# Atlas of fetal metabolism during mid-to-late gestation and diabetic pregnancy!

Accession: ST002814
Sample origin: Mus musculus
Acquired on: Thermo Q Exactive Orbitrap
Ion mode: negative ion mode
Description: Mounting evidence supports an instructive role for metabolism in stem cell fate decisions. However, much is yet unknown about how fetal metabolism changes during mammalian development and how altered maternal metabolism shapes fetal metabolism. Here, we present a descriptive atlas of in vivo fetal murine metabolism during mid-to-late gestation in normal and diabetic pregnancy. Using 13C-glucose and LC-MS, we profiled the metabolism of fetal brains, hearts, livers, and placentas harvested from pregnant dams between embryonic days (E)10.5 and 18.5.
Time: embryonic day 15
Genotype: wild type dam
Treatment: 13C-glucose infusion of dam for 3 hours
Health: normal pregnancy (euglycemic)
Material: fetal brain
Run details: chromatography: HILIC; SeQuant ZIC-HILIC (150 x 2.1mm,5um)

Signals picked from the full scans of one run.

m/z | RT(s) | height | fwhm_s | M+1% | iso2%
248.080 | 99 | 1.4e5 | 24 | - | -
283.207 | 99 | 1.1e5 | 29 | - | -
403.188 | 99 | 8.5e4 | 18 | - | -
824.581 | 99 | 7.5e4 | 30 | - | -
255.287 | 99 | 7.3e4 | 24 | - | -
344.280 | 99 | 7.1e4 | 21 | - | -
714.506 | 99 | 6.8e4 | 35 | - | -
335.185 | 99 | 5.7e4 | 30 | - | -
307.275 | 99 | 5.7e4 | 21 | - | -
70.317 | 99 | 5.7e4 | 18 | - | -
806.553 | 99 | 5.6e4 | 42 | - | -
85.171 | 99 | 4.5e4 | 21 | - | -
198.185 | 102 | 2.3e5 | 15 | - | -
276.233 | 102 | 1.9e5 | 21 | - | -
478.292 | 102 | 1.9e5 | 24 | - | -
280.328 | 102 | 1.8e5 | 29 | - | -
326.269 | 102 | 1.7e5 | 33 | - | -
281.140 | 102 | 1.4e5 | 21 | - | -
341.280 | 102 | 1.4e5 | 27 | - | -
280.195 | 102 | 1.3e5 | 24 | - | -
265.107 | 102 | 1.3e5 | 18 | - | -
280.289 | 102 | 1.3e5 | 21 | - | -
253.144 | 102 | 1.2e5 | 12 | - | -
182.991 | 102 | 1.2e5 | 33 | - | -
270.207 | 102 | 1.2e5 | 18 | - | -
524.298 | 102 | 1.1e5 | 24 | 40 | -
313.238 | 102 | 1.1e5 | 18 | - | -
421.154 | 102 | 1.1e5 | 18 | - | -
287.186 | 102 | 1.0e5 | 18 | - | -
211.133 | 102 | 9.9e4 | 21 | - | -
401.160 | 102 | 9.6e4 | 18 | - | -
385.165 | 102 | 9.4e4 | 24 | - | -
293.176 | 102 | 9.2e4 | 35 | - | -
213.149 | 102 | 8.9e4 | 12 | - | -
210.149 | 102 | 8.6e4 | 21 | - | -
290.212 | 102 | 7.6e4 | 15 | - | -
897.601 | 102 | 6.1e4 | 33 | - | -
500.277 | 105 | 2.2e5 | 21 | 36 | -
436.282 | 105 | 2.1e5 | 18 | - | -
306.206 | 105 | 1.3e5 | 18 | - | -
599.319 | 105 | 1.1e5 | 21 | - | -
800.559 | 105 | 1.0e5 | 27 | 76 | -
322.238 | 105 | 9.8e4 | 21 | - | -
270.116 | 105 | 9.0e4 | 15 | - | -
287.222 | 105 | 8.8e4 | 15 | - | -
604.324 | 105 | 8.8e4 | 21 | - | -
356.280 | 105 | 8.4e4 | 30 | - | -
385.315 | 105 | 4.7e4 | 30 | - | -
283.191 | 105 | 4.5e4 | 24 | - | -
169.122 | 105 | 4.2e4 | 21 | - | -
155.106 | 108 | 1.3e5 | 17 | - | -
299.222 | 108 | 1.2e5 | 12 | - | -
409.235 | 108 | 1.1e5 | 24 | - | -
184.133 | 108 | 1.1e5 | 21 | - | -
460.327 | 108 | 1.0e5 | 17 | - | -
619.287 | 108 | 8.6e4 | 12 | - | -
149.106 | 108 | 8.2e4 | 12 | - | -
278.195 | 108 | 8.1e4 | 18 | - | -
324.218 | 108 | 7.4e4 | 21 | - | -
348.230 | 108 | 5.8e4 | 12 | - | -
299.186 | 108 | 4.5e4 | 14 | - | -
170.117 | 111 | 2.2e5 | 30 | - | -
242.175 | 111 | 2.1e5 | 14 | - | -
554.308 | 111 | 1.4e5 | 17 | - | -
171.101 | 111 | 1.3e5 | 24 | - | -
528.292 | 111 | 1.3e5 | 17 | - | -
182.898 | 111 | 1.1e5 | 61 | - | -
141.091 | 111 | 9.0e4 | 17 | - | -
580.325 | 111 | 8.4e4 | 17 | - | -
720.896 | 111 | 8.0e4 | 17 | - | -
381.202 | 111 | 7.2e4 | 49 | - | -
464.314 | 111 | 6.8e4 | 24 | - | -
344.243 | 111 | 6.5e4 | 17 | - | -
278.298 | 111 | 5.7e4 | 18 | - | -
778.559 | 111 | 4.0e4 | 21 | - | -
186.149 | 114 | 1.5e5 | 12 | - | -
514.283 | 114 | 1.5e5 | 15 | - | -
280.218 | 114 | 1.5e5 | 15 | - | -
725.465 | 114 | 1.2e5 | 12 | - | -
182.989 | 114 | 1.1e5 | 58 | - | -
182.934 | 114 | 9.7e4 | 61 | - | -
185.117 | 114 | 8.2e4 | 21 | - | -
257.139 | 114 | 8.2e4 | 15 | - | -
187.133 | 114 | 6.7e4 | 17 | - | -
240.160 | 114 | 6.7e4 | 15 | - | -
156.102 | 114 | 5.0e4 | 27 | - | -
849.600 | 114 | 4.9e4 | 27 | - | -
155.070 | 114 | 4.1e4 | 15 | - | -
187.006 | 117 | 1.7e5 | 12 | - | -
285.206 | 117 | 1.5e5 | 18 | - | -
145.086 | 117 | 1.3e5 | 9 | - | -
173.117 | 117 | 1.2e5 | 18 | - | -
246.080 | 117 | 8.1e4 | 21 | - | -
377.268 | 117 | 7.8e4 | 21 | - | -
213.112 | 117 | 7.4e4 | 21 | - | -
917.475 | 117 | 6.3e4 | 15 | - | -
113.059 | 117 | 3.7e4 | 42 | - | -
183.101 | 120 | 1.8e5 | 12 | - | -
157.086 | 120 | 1.6e5 | 12 | - | -
280.136 | 120 | 1.4e5 | 15 | - | -
